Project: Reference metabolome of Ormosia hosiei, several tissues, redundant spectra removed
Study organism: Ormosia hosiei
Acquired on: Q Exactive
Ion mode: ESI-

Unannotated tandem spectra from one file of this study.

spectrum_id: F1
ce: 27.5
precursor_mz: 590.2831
mz: [59.013, 61.987, 71.013, 72.992, 75.008, 85.028, 87.008, 89.023, 95.013, 99.008, 113.024, 117.019, 249.062, 267.073, 277.218, 279.234, 527.287, 528.291]
intensity: [10, 81, 11, 4, 10, 15, 4, 4, 3, 5, 18, 2, 2, 3, 32, 4, 100, 16]

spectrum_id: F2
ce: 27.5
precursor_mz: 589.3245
mz: [72.992, 75.008, 76.011]
intensity: [2, 100, 1]

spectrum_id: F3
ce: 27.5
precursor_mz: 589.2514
mz: [59.013, 71.013, 73.028, 83.013, 87.008, 89.023, 101.023, 113.024, 113.995, 115.003, 119.034, 152.011, 156.006, 161.045, 174.017, 175.024, 285.041, 413.089]
intensity: [100, 56, 38, 21, 17, 23, 50, 24, 14, 20, 14, 23, 21, 21, 40, 38, 22, 36]

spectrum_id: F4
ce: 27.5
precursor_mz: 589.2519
mz: [59.013, 61.987, 71.013, 73.028, 83.013, 85.028, 87.008, 89.023, 101.023, 113.024, 119.034, 125.024, 143.035, 149.045, 161.045, 221.067, 233.156, 455.229]
intensity: [100, 6, 49, 48, 18, 8, 9, 17, 48, 22, 10, 7, 7, 13, 23, 10, 11, 6]

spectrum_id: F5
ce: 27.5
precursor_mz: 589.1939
mz: [59.013, 61.987, 71.013, 96.959, 101.023, 353.103, 365.104, 367.121, 383.115, 395.115, 397.130, 407.116, 411.109, 412.114, 425.126, 426.133, 427.139, 589.194]
intensity: [12, 75, 5, 3, 3, 5, 7, 4, 15, 5, 7, 4, 24, 4, 16, 14, 4, 100]

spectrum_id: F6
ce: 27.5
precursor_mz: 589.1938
mz: [59.013, 61.987, 71.013, 73.028, 101.024, 113.023, 353.104, 365.104, 383.114, 395.114, 397.130, 407.116, 411.109, 412.113, 425.125, 426.133, 427.139, 589.194]
intensity: [17, 5, 6, 3, 5, 3, 4, 6, 16, 4, 7, 4, 20, 3, 15, 12, 6, 100]

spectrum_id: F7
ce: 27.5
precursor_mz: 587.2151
mz: [59.013, 61.987, 71.013, 109.029, 121.029, 133.029, 135.044, 159.045, 175.076, 187.076, 201.092, 213.092, 323.129, 324.132, 347.129, 467.172, 468.174, 543.190]
intensity: [30, 3, 3, 11, 6, 4, 24, 6, 5, 9, 23, 4, 100, 10, 8, 25, 3, 3]

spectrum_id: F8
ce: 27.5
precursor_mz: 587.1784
mz: [59.013, 61.987, 282.054, 307.061, 323.057, 325.072, 337.072, 337.108, 338.112, 351.125, 365.104, 366.108, 379.119, 380.127, 381.134, 543.188, 544.191, 587.178]
intensity: [7, 4, 4, 6, 5, 7, 11, 56, 5, 14, 64, 13, 44, 35, 9, 90, 13, 100]

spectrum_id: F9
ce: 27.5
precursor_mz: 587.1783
mz: [59.013, 61.987, 70.091, 71.013, 75.008, 101.023, 109.029, 125.024, 135.045, 161.024, 270.054, 284.069, 295.062, 321.113, 339.124, 340.128, 365.103, 543.188]
intensity: [18, 6, 3, 7, 4, 3, 8, 6, 2, 8, 9, 5, 4, 3, 100, 10, 2, 15]

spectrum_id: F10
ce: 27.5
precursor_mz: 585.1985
mz: [59.013, 61.987, 70.087, 71.013, 87.008, 109.029, 113.023, 121.029, 133.029, 135.044, 137.060, 179.070, 199.076, 321.114, 322.117, 381.098, 422.137, 423.146]
intensity: [100, 6, 4, 2, 1, 5, 1, 10, 3, 1, 2, 1, 4, 45, 4, 1, 2, 6]

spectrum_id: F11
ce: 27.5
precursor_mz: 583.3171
mz: [71.013, 78.985, 79.956, 80.964, 87.008, 94.980, 122.975, 125.023, 134.975, 148.991, 152.985, 164.985, 206.997, 225.008, 284.820, 451.714, 506.226, 583.317]
intensity: [8, 4, 6, 47, 3, 12, 3, 5, 3, 3, 5, 9, 3, 10, 3, 3, 3, 100]

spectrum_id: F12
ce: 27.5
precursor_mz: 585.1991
mz: [59.013, 60.016, 109.029, 121.029, 133.029, 199.076, 321.114, 322.117]
intensity: [100, 1, 1, 4, 1, 2, 19, 2]

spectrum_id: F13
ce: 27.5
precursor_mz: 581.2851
mz: [59.013, 71.013, 89.023, 101.023, 107.013, 113.023, 119.049, 120.053, 131.034, 149.045, 151.003, 152.006, 153.008, 271.062, 272.065, 273.067, 461.124, 521.261]
intensity: [70, 44, 63, 32, 21, 15, 42, 18, 22, 46, 100, 35, 24, 45, 38, 36, 16, 56]

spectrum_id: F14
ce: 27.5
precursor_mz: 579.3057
mz: [59.013, 61.987, 78.958, 107.013, 119.049, 151.003, 271.062, 277.218, 278.221, 279.224, 280.228, 505.303]
intensity: [2, 100, 1, 1, 2, 4, 2, 3, 3, 2, 1, 2]

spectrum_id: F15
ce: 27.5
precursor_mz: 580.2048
mz: [59.013, 61.987, 151.003]
intensity: [2, 100, 1]

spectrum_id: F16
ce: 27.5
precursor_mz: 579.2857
mz: [71.013, 78.985, 79.956, 80.964, 85.028, 87.008, 94.980, 96.959, 106.980, 122.975, 125.024, 134.975, 148.991, 152.986, 164.986, 225.007, 299.045, 579.285]
intensity: [9, 7, 11, 77, 4, 4, 19, 6, 4, 3, 4, 6, 7, 7, 14, 18, 3, 100]

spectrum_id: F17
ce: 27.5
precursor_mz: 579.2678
mz: [59.013, 61.987, 71.013, 72.992, 73.028, 85.028, 87.008, 89.023, 101.023, 113.023, 119.034, 125.024, 131.034, 149.045, 151.003, 191.056, 489.105, 519.246]
intensity: [77, 13, 61, 5, 10, 10, 6, 94, 47, 12, 5, 4, 36, 100, 7, 19, 5, 28]

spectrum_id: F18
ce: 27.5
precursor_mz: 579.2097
mz: [59.013, 65.002, 71.013, 107.013, 109.029, 119.049, 121.029, 125.024, 135.045, 151.003, 190.063, 203.071, 217.087, 271.062, 339.124, 357.135, 358.139, 459.115]
intensity: [21, 9, 14, 12, 18, 25, 13, 12, 40, 64, 9, 35, 11, 40, 70, 100, 11, 10]

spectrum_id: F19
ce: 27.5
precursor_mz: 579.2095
mz: [59.013, 72.992, 107.013, 109.029, 119.049, 121.029, 135.044, 145.014, 151.003, 190.063, 203.071, 217.087, 271.062, 307.068, 339.124, 340.128, 357.135, 501.178]
intensity: [7, 31, 10, 15, 19, 13, 43, 25, 40, 6, 27, 14, 32, 7, 100, 11, 8, 23]

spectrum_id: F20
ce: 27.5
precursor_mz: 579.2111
mz: [59.013, 61.987, 71.013, 73.028, 89.023, 101.023, 119.049, 151.003, 163.061, 271.062, 297.078, 309.077, 312.101, 324.101, 327.124, 339.124, 340.128, 519.318]
intensity: [100, 30, 8, 5, 6, 10, 5, 10, 10, 6, 6, 8, 6, 7, 35, 30, 4, 9]

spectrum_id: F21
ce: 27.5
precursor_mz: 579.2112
mz: [59.013, 71.013, 107.013, 119.050, 151.003, 269.046, 270.050, 271.052, 285.041, 297.078, 301.109, 309.077, 312.101, 324.101, 327.125, 328.128, 339.124, 459.118]
intensity: [100, 4, 5, 9, 19, 51, 44, 44, 16, 8, 8, 11, 7, 8, 36, 4, 34, 4]

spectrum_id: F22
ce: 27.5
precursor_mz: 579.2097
mz: [59.013, 72.992, 83.013, 89.023, 107.013, 109.029, 119.049, 121.029, 135.044, 145.014, 151.003, 203.071, 217.087, 271.062, 307.068, 339.124, 417.156, 501.177]
intensity: [14, 81, 16, 15, 20, 18, 38, 17, 46, 68, 76, 26, 14, 55, 17, 100, 31, 29]

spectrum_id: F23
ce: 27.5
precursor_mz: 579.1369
mz: [61.987, 137.024, 151.003, 166.027, 181.050, 298.049, 313.036, 327.050, 369.062, 387.109, 399.073, 402.133, 417.156, 418.160, 446.086, 459.094, 489.105, 579.136]
intensity: [8, 12, 19, 58, 67, 19, 14, 10, 19, 14, 13, 7, 100, 9, 10, 19, 38, 78]

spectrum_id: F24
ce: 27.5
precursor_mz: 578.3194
mz: [61.987, 80.964, 94.980, 96.959, 151.003, 225.007, 271.062, 279.233, 280.237, 281.240]
intensity: [100, 5, 1, 3, 1, 1, 1, 1, 2, 1]

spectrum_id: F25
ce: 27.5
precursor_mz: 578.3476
mz: [59.013, 78.958, 93.034, 107.013, 119.049, 125.024, 145.029, 151.003, 177.019, 235.025, 269.046, 270.050, 271.062, 279.233, 280.237, 313.072, 459.116, 504.311]
intensity: [16, 5, 4, 7, 18, 5, 5, 98, 7, 3, 6, 7, 100, 66, 7, 6, 39, 20]

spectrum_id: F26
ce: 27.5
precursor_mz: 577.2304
mz: [59.013, 61.987, 71.013, 91.054, 101.024, 109.029, 113.023, 121.029, 135.044, 147.044, 233.118, 268.038, 269.046, 269.082, 270.088, 285.114, 355.156, 356.159]
intensity: [14, 10, 4, 3, 4, 17, 3, 7, 42, 7, 5, 5, 23, 7, 3, 3, 100, 11]

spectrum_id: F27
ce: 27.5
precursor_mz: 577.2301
mz: [59.013, 61.987, 71.013, 93.034, 101.023, 109.029, 121.028, 135.045, 147.044, 233.120, 268.038, 269.046, 293.046, 355.156, 356.160, 397.121, 517.209, 577.224]
intensity: [32, 48, 9, 7, 6, 29, 10, 62, 7, 11, 8, 41, 10, 100, 12, 6, 18, 54]

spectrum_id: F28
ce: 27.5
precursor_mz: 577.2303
mz: [59.013, 61.987, 71.013, 85.028, 91.054, 101.024, 108.021, 109.029, 121.029, 135.044, 147.044, 152.011, 233.118, 269.046, 315.124, 341.233, 355.156, 356.159]
intensity: [17, 8, 6, 4, 4, 4, 6, 26, 9, 44, 7, 8, 5, 14, 10, 4, 100, 11]

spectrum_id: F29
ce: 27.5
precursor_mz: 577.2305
mz: [59.013, 61.987, 91.054, 109.029, 121.029, 135.044, 163.039, 203.071, 204.079, 205.087, 206.095, 218.095, 231.103, 233.118, 269.046, 340.132, 355.156, 356.159]
intensity: [3, 3, 4, 11, 5, 45, 4, 2, 7, 4, 6, 9, 4, 7, 3, 9, 100, 12]

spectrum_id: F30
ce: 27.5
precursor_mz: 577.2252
mz: [91.054, 93.034, 108.021, 109.029, 121.029, 123.044, 135.044, 189.092, 225.092, 253.087, 269.046, 323.129, 347.130, 441.172, 442.175, 453.172, 471.182, 577.227]
intensity: [11, 21, 13, 27, 25, 16, 66, 15, 15, 40, 14, 24, 25, 100, 15, 12, 44, 44]
